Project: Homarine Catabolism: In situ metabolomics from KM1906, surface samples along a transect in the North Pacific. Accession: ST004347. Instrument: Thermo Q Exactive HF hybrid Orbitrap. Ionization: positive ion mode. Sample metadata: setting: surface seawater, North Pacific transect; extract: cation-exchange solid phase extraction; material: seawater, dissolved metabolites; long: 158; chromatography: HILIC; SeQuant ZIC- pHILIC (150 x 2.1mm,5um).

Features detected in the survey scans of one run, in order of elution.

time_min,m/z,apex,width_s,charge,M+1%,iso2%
18.20,69.045,4.8e4,16,-,-,-
18.20,77.039,4.4e4,66,-,-,-
18.20,159.022,4.4e4,7,-,-,-
18.20,123.056,4.3e4,10,-,-,-
18.20,107.061,3.0e4,8,-,-,-
18.20,334.090,2.0e4,62,-,-,-
18.20,227.253,1.7e4,12,-,-,-
18.20,108.045,1.6e4,12,-,-,-
18.22,101.060,1.9e4,191,-,-,-
18.22,213.078,1.8e4,29,-,-,-
18.22,84.081,1.8e4,7,-,-,-
18.23,478.866,4.3e4,129,-,-,-
18.23,97.051,2.6e4,14,-,-,-
18.23,144.081,2.3e4,18,-,-,-
18.23,207.018,2.0e4,52,-,-,-
18.23,128.144,1.7e4,12,-,-,-
18.23,182.027,1.6e4,50,-,-,-
18.23,101.035,1.5e4,43,-,-,-
18.25,135.067,2.1e4,7,-,-,-
18.25,227.251,2.0e4,80,-,-,-
18.25,82.053,1.6e4,9,-,-,-
18.25,284.295,1.6e4,37,-,-,-
18.25,393.958,1.6e4,86,-,-,-
18.25,214.984,1.5e4,11,-,-,-
18.25,214.906,1.5e4,78,-,-,-
18.25,136.076,1.5e4,19,-,-,-
18.26,96.958,7.2e4,24,-,-,-
18.26,113.060,1.7e4,23,-,-,-
18.26,108.081,1.7e4,99,-,-,-
18.26,84.045,1.6e4,9,-,-,-
18.26,121.029,1.5e4,7,-,-,-
18.28,260.151,5.7e4,88,-,-,-
18.28,420.332,2.2e4,121,-,-,-
18.28,240.142,1.7e4,38,-,-,-
18.29,261.144,2.6e4,41,-,-,-
18.29,181.122,2.1e4,35,-,-,-
18.29,212.165,2.0e4,108,-,-,-
18.29,356.280,1.7e4,19,-,-,-
18.29,280.900,1.6e4,4,-,-,-
18.31,122.060,1.5e4,44,-,-,-
18.32,473.898,2.1e4,41,-,-,-
18.32,462.854,1.7e4,11,-,-,-
18.32,183.102,1.6e4,127,-,-,-
18.34,408.800,2.9e4,9,-,-,-
18.34,321.914,2.7e4,13,-,-,-
18.34,464.796,1.9e4,8,-,-,-
18.34,100.040,1.8e4,38,-,-,-
18.34,294.973,1.8e4,6,-,-,-
18.34,71.050,1.7e4,75,-,-,-
18.34,82.014,1.6e4,9,-,-,-
18.36,359.881,7.5e4,12,-,-,-
18.36,228.105,1.9e4,27,-,-,-
18.36,420.832,1.8e4,8,-,-,-
18.36,381.881,1.6e4,25,-,-,-
18.36,174.113,1.6e4,10,-,-,-
18.37,386.819,6.8e4,10,-,-,-
18.37,397.916,3.8e4,86,-,-,-
18.37,221.017,1.6e4,45,-,-,-
18.37,442.814,1.6e4,10,-,-,-
18.39,143.011,1.7e4,21,-,-,-
18.40,93.022,6.3e4,254,-,-,-
18.40,128.093,1.8e4,31,-,-,-
18.40,109.076,1.7e4,53,-,-,-
18.40,484.836,1.6e4,12,-,-,-
18.40,108.045,1.5e4,14,-,-,-
18.42,387.913,1.7e4,15,-,-,-
18.43,217.107,4.9e4,175,-,-,-
18.43,135.102,2.9e4,19,-,-,-
18.43,234.134,1.9e4,15,-,-,-
18.43,152.128,1.8e4,81,-,-,-
18.43,127.087,1.7e4,121,-,-,-
18.43,304.248,1.7e4,254,-,-,-
18.45,141.051,5.5e4,112,-,-,-
18.45,600.850,1.6e4,67,-,-,-
18.46,193.002,2.4e4,44,-,-,-
18.46,357.973,1.5e4,83,-,-,-
18.48,304.900,3.6e4,79,-,-,-
18.48,404.859,2.3e4,31,-,-,-
18.48,153.077,1.9e4,195,-,-,-
18.48,423.869,1.8e4,21,-,-,-
18.48,128.071,1.5e4,35,-,-,-
18.50,234.077,6.0e4,238,-,-,-
18.50,116.002,3.5e4,108,-,-,-
18.50,261.121,1.6e4,34,-,-,-
18.51,395.920,4.0e4,53,-,-,-
18.51,175.119,2.4e4,38,-,-,-
18.51,107.086,1.8e4,73,-,-,-
18.53,151.097,1.6e4,14,-,-,-
18.53,251.985,1.5e4,8,-,-,-
18.54,72.045,1.8e4,71,-,-,-
18.54,311.945,1.5e4,31,-,-,-
18.57,456.883,2.1e4,94,-,-,-
18.57,335.978,1.5e4,77,-,-,-
18.57,197.009,1.5e4,14,-,-,-
18.59,141.051,5.7e4,32,-,-,-
18.59,123.067,3.6e4,191,-,-,-
18.59,124.041,3.0e4,35,-,-,-
18.61,170.154,1.7e4,25,-,-,-
18.61,294.973,1.5e4,11,-,-,-
18.62,457.880,2.7e4,57,-,-,-
18.62,482.837,2.6e4,45,-,-,-
18.62,475.894,2.1e4,43,-,-,-
18.62,107.967,1.7e4,46,-,-,-
18.62,314.147,1.5e4,16,-,-,-
18.64,73.077,1.9e4,65,-,-,-
18.68,440.906,2.3e4,61,-,-,-
18.70,522.873,1.9e4,87,-,-,-
18.71,381.881,1.7e4,110,-,-,-
18.71,124.043,1.6e4,34,-,-,-
18.73,98.061,1.8e4,89,-,-,-
18.73,249.185,1.6e4,56,-,-,-
18.74,174.113,1.7e4,15,-,-,-
18.74,239.128,1.7e4,181,-,-,-
18.74,93.045,1.5e4,21,-,-,-
18.76,504.861,1.5e4,34,-,-,-
18.78,274.937,1.5e4,15,-,-,-
18.79,172.097,1.7e4,31,-,-,-
18.79,484.870,1.6e4,30,-,-,-
18.81,155.107,2.3e4,39,-,-,-
18.81,100.040,1.6e4,40,-,-,-
18.81,416.374,1.6e4,23,-,-,-
18.81,61.049,1.5e4,24,-,-,-
18.84,279.903,1.6e4,21,-,-,-
18.85,200.968,2.0e4,46,-,-,-
18.87,322.910,7.9e4,197,-,-,-
18.87,462.147,1.5e4,64,-,-,-
18.89,115.051,1.9e4,182,-,-,-
18.89,101.035,1.8e4,56,-,-,-
18.89,109.076,1.7e4,57,-,-,-
18.90,156.991,2.7e4,30,-,-,-
18.90,169.086,1.7e4,12,-,-,-
18.90,447.347,1.5e4,25,-,-,-
18.92,103.087,3.2e4,15,-,-,-
18.96,77.039,3.9e4,6,-,-,-
18.96,379.902,1.8e4,27,-,-,-
18.98,422.870,5.0e4,226,1,22,-
18.98,159.149,1.7e4,71,-,-,-
18.98,142.086,1.5e4,8,-,-,-
19.00,124.041,2.5e4,26,-,-,-
19.00,152.128,1.7e4,22,-,-,-
19.00,421.873,1.7e4,59,-,-,-
19.00,195.122,1.6e4,4,-,-,-
19.03,213.278,1.7e4,100,-,-,-
19.03,202.144,1.6e4,40,-,-,-
19.03,170.154,1.5e4,37,-,-,-
19.04,582.839,1.7e4,20,-,-,-
19.04,240.142,1.7e4,60,-,-,-
19.07,184.920,1.5e4,11,-,-,-
19.09,382.877,5.2e4,137,-,-,-
19.09,323.910,2.0e4,36,-,-,-
19.09,506.853,1.6e4,57,-,-,-
19.10,139.123,8.6e4,172,-,-,-
19.10,469.939,3.3e4,57,-,-,-
19.10,102.067,2.4e4,27,-,-,-
19.10,124.097,1.6e4,25,-,-,-
19.10,143.107,1.5e4,29,-,-,-
19.12,313.996,2.5e4,9,-,-,-
19.12,111.081,1.9e4,65,-,-,-
19.12,552.872,1.9e4,38,-,-,-
19.12,379.901,1.6e4,15,-,-,-
19.15,480.860,1.7e4,64,-,-,-
19.17,313.984,2.6e4,138,-,-,-
19.17,438.843,1.8e4,37,-,-,-
19.20,398.913,2.3e4,92,-,-,-
19.20,266.915,1.9e4,80,-,-,-
19.20,93.041,1.6e4,59,-,-,-
19.20,140.107,1.5e4,23,-,-,-
19.20,172.116,1.5e4,24,-,-,-
19.23,401.887,4.7e4,138,-,-,-
19.23,420.332,1.7e4,134,-,-,-
19.23,166.050,1.6e4,29,-,-,-
19.24,318.900,1.8e4,53,-,-,-
19.24,198.950,1.6e4,21,-,-,-
19.26,124.041,2.2e4,11,-,-,-
19.26,125.096,1.6e4,34,-,-,-
19.26,119.062,1.6e4,13,-,-,-
19.26,115.076,1.5e4,36,-,-,-
19.28,139.075,2.0e4,21,-,-,-
19.28,120.024,1.5e4,30,-,-,-
19.29,227.250,1.6e4,12,-,-,-
19.32,239.128,1.8e4,36,-,-,-
19.34,233.122,1.7e4,48,-,-,-
19.35,188.128,2.0e4,86,-,-,-
19.35,424.264,1.8e4,65,-,-,-
19.35,216.160,1.6e4,49,-,-,-
19.38,111.039,1.8e4,22,-,-,-
19.38,60.058,1.5e4,13,-,-,-
19.40,125.091,1.8e4,22,-,-,-
19.40,447.347,1.5e4,24,-,-,-
19.40,119.062,1.5e4,18,-,-,-
19.42,159.065,2.4e4,5,-,-,-
19.42,94.046,1.8e4,10,-,-,-
19.42,110.060,1.8e4,52,-,-,-
19.42,273.960,1.6e4,71,-,-,-
19.46,309.041,1.7e4,34,-,-,-
19.48,212.212,1.7e4,116,-,-,-
19.48,335.978,1.6e4,50,-,-,-
19.48,130.958,1.6e4,72,-,-,-
19.49,399.891,5.9e4,156,-,-,-
19.49,600.849,1.6e4,6,-,-,-
19.51,280.984,1.5e4,22,-,-,-
19.54,82.014,1.5e4,54,-,-,-
19.57,100.113,9.3e4,178,-,-,-
19.57,128.093,1.6e4,31,-,-,-
19.57,102.034,1.5e4,22,-,-,-
19.59,141.051,6.4e4,72,-,-,-
19.62,227.253,1.7e4,15,-,-,-
19.63,125.038,3.8e4,224,-,-,-
19.63,108.081,1.6e4,131,-,-,-
19.65,356.881,3.5e4,192,-,-,-
19.65,124.041,2.6e4,25,-,-,-
19.68,582.839,1.7e4,22,-,-,-
19.68,314.886,1.5e4,8,-,-,-
19.70,261.144,2.0e4,60,-,-,-
19.70,300.977,1.8e4,57,-,-,-
19.73,178.123,1.8e4,49,-,-,-
19.73,120.024,1.5e4,14,-,-,-
19.74,318.939,3.7e4,174,-,-,-
19.74,180.940,1.7e4,22,-,-,-
19.74,61.049,1.6e4,44,-,-,-
19.74,89.060,1.6e4,22,-,-,-
19.74,99.075,1.5e4,12,-,-,-
19.76,136.022,6.6e4,567,-,-,-
19.76,171.960,1.8e4,97,-,-,-
19.76,298.902,1.6e4,22,-,-,-
19.76,274.937,1.6e4,27,-,-,-
19.76,70.041,1.5e4,6,-,-,-
19.78,356.280,1.9e4,59,-,-,-
19.78,227.249,1.8e4,48,-,-,-
19.78,122.060,1.7e4,14,-,-,-
19.78,249.185,1.6e4,10,-,-,-
19.79,165.068,2.2e4,101,-,-,-
19.79,141.091,1.7e4,83,-,-,-
19.79,71.050,1.6e4,81,-,-,-
19.81,142.939,2.8e4,52,-,-,-
19.81,274.994,1.5e4,45,-,-,-
19.84,213.077,1.8e4,73,-,-,-
19.84,185.117,1.7e4,21,-,-,-
19.84,125.096,1.6e4,51,-,-,-
19.85,136.950,6.2e4,109,-,-,-
19.85,67.042,1.7e4,93,-,-,-
19.85,309.041,1.5e4,12,-,-,-
19.85,124.097,1.5e4,46,-,-,-
19.85,141.983,1.5e4,7,-,-,-
19.87,294.952,4.8e4,199,-,-,-
19.87,89.108,4.3e4,238,-,-,-
19.87,211.062,1.8e4,48,-,-,-
19.88,120.973,6.0e4,196,-,-,-
19.88,502.881,2.6e4,18,-,-,-
19.88,221.017,1.9e4,27,-,-,-
19.88,338.870,1.8e4,117,-,-,-
19.88,179.064,1.7e4,29,-,-,-
19.88,412.889,1.7e4,56,-,-,-
19.88,323.910,1.6e4,23,-,-,-
19.90,164.136,2.1e4,137,-,-,-
19.90,195.088,1.9e4,34,-,-,-
19.90,123.117,1.7e4,84,-,-,-
19.90,182.027,1.5e4,12,-,-,-
19.91,233.123,1.8e4,20,-,-,-
19.91,462.147,1.8e4,23,-,-,-
19.91,440.906,1.8e4,59,-,-,-
19.91,102.034,1.7e4,11,-,-,-
19.91,303.903,1.6e4,25,-,-,-
19.91,447.348,1.5e4,13,-,-,-
19.91,127.112,1.5e4,26,-,-,-
19.93,218.984,2.0e4,126,-,-,-
19.93,111.039,1.8e4,8,-,-,-
19.96,124.041,3.0e4,24,-,-,-
19.96,130.958,1.5e4,10,-,-,-
19.96,261.121,1.5e4,58,-,-,-
19.99,170.154,1.6e4,55,-,-,-
20.01,424.264,2.3e4,8,-,-,-
20.02,188.128,1.7e4,19,-,-,-
20.04,479.863,2.2e4,65,-,-,-
20.04,122.060,1.6e4,10,-,-,-
20.04,101.080,1.6e4,18,-,-,-
20.07,280.984,2.1e4,70,-,-,-
20.07,236.898,1.6e4,68,-,-,-
20.07,358.919,1.5e4,22,-,-,-
20.07,151.097,1.5e4,12,-,-,-
20.09,198.950,1.6e4,65,-,-,-
20.12,84.045,1.6e4,68,-,-,-
20.13,537.167,1.5e4,54,-,-,-
20.16,71.050,1.7e4,36,-,-,-
20.16,212.165,1.6e4,113,-,-,-
20.18,200.968,2.1e4,111,-,-,-
20.20,97.051,1.5e4,12,-,-,-
20.21,227.253,1.7e4,30,-,-,-
20.21,453.881,1.7e4,73,-,-,-
20.21,172.116,1.6e4,34,-,-,-
20.23,335.978,1.8e4,34,-,-,-
20.24,142.061,5.9e4,363,-,-,-
20.26,128.082,1.6e4,58,-,-,-
20.27,124.041,2.5e4,23,-,-,-
20.29,87.067,1.5e4,21,-,-,-
20.32,404.859,2.0e4,166,-,-,-
20.32,274.959,1.7e4,77,-,-,-
20.32,318.900,1.6e4,18,-,-,-
20.32,424.264,1.6e4,21,-,-,-
20.32,179.064,1.5e4,46,-,-,-
20.32,93.070,1.5e4,17,-,-,-
20.35,139.988,2.8e4,88,-,-,-
20.35,378.863,2.5e4,80,-,-,-
20.35,107.967,1.8e4,148,-,-,-
20.35,304.248,1.7e4,44,-,-,-
20.37,208.935,3.0e4,127,-,-,-
20.37,164.971,1.8e4,62,-,-,-
20.38,344.892,2.8e4,156,-,-,-
20.38,210.930,1.6e4,23,-,-,-
20.38,522.873,1.5e4,47,-,-,-
20.38,128.093,1.5e4,33,-,-,-
20.40,157.029,3.7e4,250,-,-,-
20.40,186.953,3.3e4,65,-,-,-
20.40,207.018,2.2e4,7,-,-,-
20.40,173.081,1.6e4,44,-,-,-
20.40,421.873,1.5e4,32,-,-,-
20.41,119.062,1.6e4,16,-,-,-
20.41,174.113,1.6e4,65,-,-,-
20.43,124.042,2.4e4,25,-,-,-
20.43,125.082,1.6e4,24,-,-,-
20.43,122.060,1.6e4,15,-,-,-
20.44,153.091,2.3e4,105,-,-,-
20.46,109.076,1.7e4,47,-,-,-
20.46,314.887,1.7e4,43,-,-,-
20.49,124.041,2.5e4,19,-,-,-
20.49,227.250,1.9e4,65,-,-,-
20.49,265.177,1.8e4,96,-,-,-
20.49,316.189,1.8e4,10,-,-,-
20.51,109.102,2.6e4,98,-,-,-
20.51,311.945,2.3e4,77,-,-,-
20.51,171.102,1.8e4,75,-,-,-
20.51,75.094,1.6e4,20,-,-,-
20.51,240.142,1.6e4,26,-,-,-
20.52,278.903,9.4e4,234,-,-,-
20.52,230.175,1.8e4,166,-,-,-
20.55,72.045,1.8e4,112,-,-,-
20.55,323.910,1.6e4,30,-,-,-
20.55,476.891,1.5e4,11,-,-,-
20.57,141.051,6.1e4,33,-,-,-
20.57,496.872,1.7e4,41,-,-,-
20.60,177.055,4.9e4,532,-,-,-
20.62,234.116,1.8e4,27,-,-,-
20.62,82.014,1.5e4,26,-,-,-
20.62,136.076,1.5e4,18,-,-,-
20.63,306.852,2.1e4,87,-,-,-
20.63,89.060,1.7e4,36,-,-,-
20.63,188.948,1.6e4,82,-,-,-
20.63,358.919,1.5e4,9,-,-,-
20.65,100.025,2.0e4,120,-,-,-
20.65,128.107,1.9e4,169,-,-,-
20.65,86.097,1.6e4,17,-,-,-
20.65,242.914,1.5e4,20,-,-,-
20.66,198.185,2.2e4,22,-,-,-
20.66,217.950,2.0e4,70,-,-,-
20.66,309.041,1.5e4,5,-,-,-
20.69,124.041,2.6e4,15,-,-,-
20.71,199.169,2.6e4,11,-,-,-
20.74,101.035,1.9e4,128,-,-,-
20.74,380.859,1.7e4,94,-,-,-
20.76,214.984,1.7e4,58,-,-,-
20.76,146.926,1.5e4,34,-,-,-
20.77,338.870,1.7e4,34,-,-,-
20.77,211.097,1.7e4,103,-,-,-
20.79,116.002,4.4e4,139,-,-,-
20.79,178.986,2.5e4,11,-,-,-
20.79,109.065,1.6e4,9,-,-,-
20.79,229.199,1.5e4,35,-,-,-
20.80,77.039,5.3e4,125,-,-,-
20.80,373.946,2.1e4,34,-,-,-
20.80,230.140,1.8e4,63,-,-,-
20.80,374.856,1.7e4,14,-,-,-
20.82,124.041,2.9e4,31,-,-,-
20.82,234.116,2.1e4,8,-,-,-
20.82,140.143,1.6e4,16,-,-,-
20.82,309.041,1.6e4,16,-,-,-
20.83,352.921,1.7e4,39,-,-,-
20.85,398.913,1.6e4,46,-,-,-
20.85,73.077,1.6e4,125,-,-,-
20.85,111.081,1.6e4,21,-,-,-
20.86,335.979,2.0e4,49,-,-,-
20.86,381.881,1.5e4,49,-,-,-
20.88,140.107,1.5e4,37,-,-,-
20.90,207.018,1.9e4,27,-,-,-
20.90,280.984,1.8e4,26,-,-,-
20.90,258.916,1.7e4,8,-,-,-
20.91,191.164,2.5e4,17,-,-,-
20.93,294.973,1.8e4,25,-,-,-
20.93,303.903,1.6e4,67,-,-,-
20.93,198.950,1.6e4,39,-,-,-
20.93,97.051,1.5e4,35,-,-,-
20.94,136.950,6.5e4,59,-,-,-
20.94,166.065,2.1e4,106,-,-,-
20.94,340.268,1.8e4,34,-,-,-
20.94,183.102,1.7e4,26,-,-,-
20.94,172.097,1.7e4,39,-,-,-
20.94,125.082,1.6e4,21,-,-,-
20.94,171.102,1.5e4,25,-,-,-
20.96,180.045,7.5e4,443,-,-,-
20.96,140.959,5.1e4,233,-,-,-
20.96,106.972,2.7e4,27,-,-,-
